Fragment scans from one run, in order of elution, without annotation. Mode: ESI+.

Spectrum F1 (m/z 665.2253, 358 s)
352.0940 -> 100
336.1193 -> 49
353.0966 -> 26
354.0925 -> 24
338.1195 -> 12
401.2003 -> 10
268.0993 -> 8
636.7825 -> 8
357.0784 -> 8
542.1346 -> 8
357.3864 -> 7
390.0976 -> 7
314.1362 -> 7
504.9975 -> 7
168.0282 -> 7
211.7713 -> 7
508.7792 -> 7
174.9944 -> 7
352.0104 -> 6
303.1360 -> 6
365.1850 -> 6
447.9044 -> 6

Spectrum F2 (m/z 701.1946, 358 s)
184.0712 -> 100
406.0712 -> 73
268.0965 -> 56
336.1188 -> 46
314.1353 -> 33
337.1258 -> 21
388.0563 -> 20
389.3284 -> 18
399.0373 -> 16
268.1351 -> 16
408.0820 -> 15
185.0973 -> 15
146.1799 -> 14
337.1625 -> 14
407.0779 -> 14
576.9022 -> 14
352.0887 -> 14
185.0733 -> 13
315.1411 -> 12
160.0948 -> 12
336.1559 -> 12
339.2781 -> 12

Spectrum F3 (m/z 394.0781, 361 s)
336.1198 -> 100
337.1184 -> 20
240.0703 -> 16
268.0989 -> 14
258.0879 -> 12
256.0449 -> 10
159.1152 -> 9
255.9463 -> 9
149.0198 -> 8
202.1091 -> 8
297.9732 -> 7
264.2655 -> 7
276.0864 -> 7
334.1284 -> 7
225.2661 -> 6
263.9716 -> 6
309.0898 -> 6
239.0919 -> 6
324.1355 -> 6
339.1909 -> 6
230.1374 -> 6
120.0751 -> 6

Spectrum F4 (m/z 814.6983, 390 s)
184.0714 -> 100
207.9944 -> 30
474.3718 -> 14
225.1023 -> 14
612.6171 -> 14
161.9867 -> 13
128.9488 -> 13
355.0527 -> 12
812.5938 -> 12
774.3079 -> 11
651.6661 -> 11
725.4751 -> 11
185.0747 -> 11
812.5541 -> 11
267.2666 -> 11
672.5809 -> 11
450.3013 -> 10
563.2899 -> 10
306.9341 -> 10
338.9533 -> 10
606.5363 -> 10
667.0812 -> 10

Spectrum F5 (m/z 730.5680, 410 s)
184.0716 -> 100
339.2873 -> 18
337.2728 -> 14
125.0002 -> 12
589.5366 -> 11
543.4942 -> 11
432.2872 -> 10
296.2771 -> 9
109.1168 -> 9
327.3142 -> 9
184.1052 -> 9
439.0336 -> 9
393.2919 -> 9
613.3599 -> 9
588.5475 -> 8
175.0363 -> 8
591.5669 -> 8
140.0634 -> 8
473.2076 -> 8
340.2842 -> 7
623.4391 -> 7
146.9836 -> 7

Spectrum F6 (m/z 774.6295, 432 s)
184.0713 -> 100
109.0981 -> 12
238.9075 -> 12
633.5805 -> 12
346.8895 -> 12
474.2460 -> 12
164.0145 -> 11
715.0184 -> 11
99.0760 -> 10
605.5425 -> 10
630.5421 -> 10
86.0905 -> 10
168.0358 -> 10
356.2971 -> 10
753.9709 -> 10
194.9960 -> 10
361.2673 -> 10
274.0918 -> 9
124.9962 -> 9
129.1088 -> 9
200.0964 -> 8
358.9775 -> 8

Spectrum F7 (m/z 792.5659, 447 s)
184.0714 -> 100
605.5501 -> 36
606.5590 -> 31
185.0800 -> 20
267.2646 -> 13
265.2471 -> 10
95.0826 -> 9
603.5353 -> 9
593.8262 -> 9
204.0867 -> 8
86.0924 -> 8
654.8469 -> 8
211.9218 -> 7
644.5209 -> 7
183.8715 -> 7
481.3028 -> 7
128.9850 -> 7
607.5581 -> 7
790.6287 -> 7
106.0468 -> 6
646.4956 -> 6
339.2923 -> 6

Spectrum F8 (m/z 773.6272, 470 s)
184.0714 -> 100
631.5615 -> 16
185.0756 -> 16
633.5739 -> 13
194.9972 -> 12
385.2640 -> 10
629.5380 -> 10
591.5806 -> 9
734.5629 -> 9
149.1293 -> 8
605.5284 -> 7
349.2114 -> 7
738.5281 -> 7
628.5409 -> 6
123.1134 -> 6
387.2839 -> 6
332.2892 -> 6
589.6048 -> 6
630.5377 -> 6
482.3980 -> 6
149.0977 -> 6
325.9961 -> 6

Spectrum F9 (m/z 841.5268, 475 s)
184.0723 -> 100
577.5148 -> 19
185.0701 -> 18
86.0930 -> 17
725.5477 -> 15
146.9836 -> 14
783.5631 -> 14
780.5548 -> 13
578.5219 -> 12
653.5470 -> 10
686.5925 -> 10
124.9997 -> 9
279.2730 -> 9
655.6263 -> 9
293.2362 -> 8
80.8709 -> 8
113.1253 -> 8
211.0947 -> 8
138.1339 -> 8
645.4641 -> 8
208.0214 -> 8
219.1325 -> 8

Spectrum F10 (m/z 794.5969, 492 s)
184.0721 -> 100
605.5504 -> 53
606.5587 -> 34
146.9814 -> 27
651.5498 -> 25
603.5426 -> 23
735.5461 -> 18
195.0006 -> 14
265.1037 -> 14
653.5489 -> 14
607.5563 -> 14
724.4856 -> 14
184.0038 -> 13
192.0038 -> 12
652.5415 -> 12
100.9449 -> 12
791.6293 -> 11
164.0071 -> 11
109.1024 -> 11
167.1405 -> 11
485.7484 -> 11
98.0656 -> 10

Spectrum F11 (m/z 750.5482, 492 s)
184.0711 -> 100
606.5488 -> 24
605.5518 -> 20
577.5196 -> 11
185.0750 -> 11
111.1133 -> 10
575.5004 -> 8
361.2717 -> 7
605.6149 -> 7
746.6126 -> 7
608.5536 -> 6
143.1435 -> 6
389.3077 -> 6
97.0662 -> 6
184.0091 -> 6
83.0813 -> 6
610.5236 -> 6
314.2667 -> 6
341.3036 -> 6
390.2854 -> 6
502.4993 -> 6
609.5336 -> 6

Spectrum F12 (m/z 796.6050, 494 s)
184.0711 -> 100
146.9779 -> 18
106.0468 -> 13
655.5517 -> 13
780.5942 -> 13
607.5499 -> 12
738.5483 -> 12
739.5442 -> 12
201.0707 -> 11
185.0784 -> 11
796.6149 -> 11
95.0832 -> 10
95.0496 -> 10
626.5060 -> 10
119.0908 -> 10
749.5026 -> 10
794.5939 -> 10
225.1590 -> 9
307.0979 -> 9
781.5159 -> 9
111.0797 -> 9
87.9617 -> 9

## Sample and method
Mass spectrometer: maXis
Preparation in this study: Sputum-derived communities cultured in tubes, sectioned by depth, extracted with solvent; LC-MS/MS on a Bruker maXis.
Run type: standard
Data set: 3D WinCF Tubes
Accession: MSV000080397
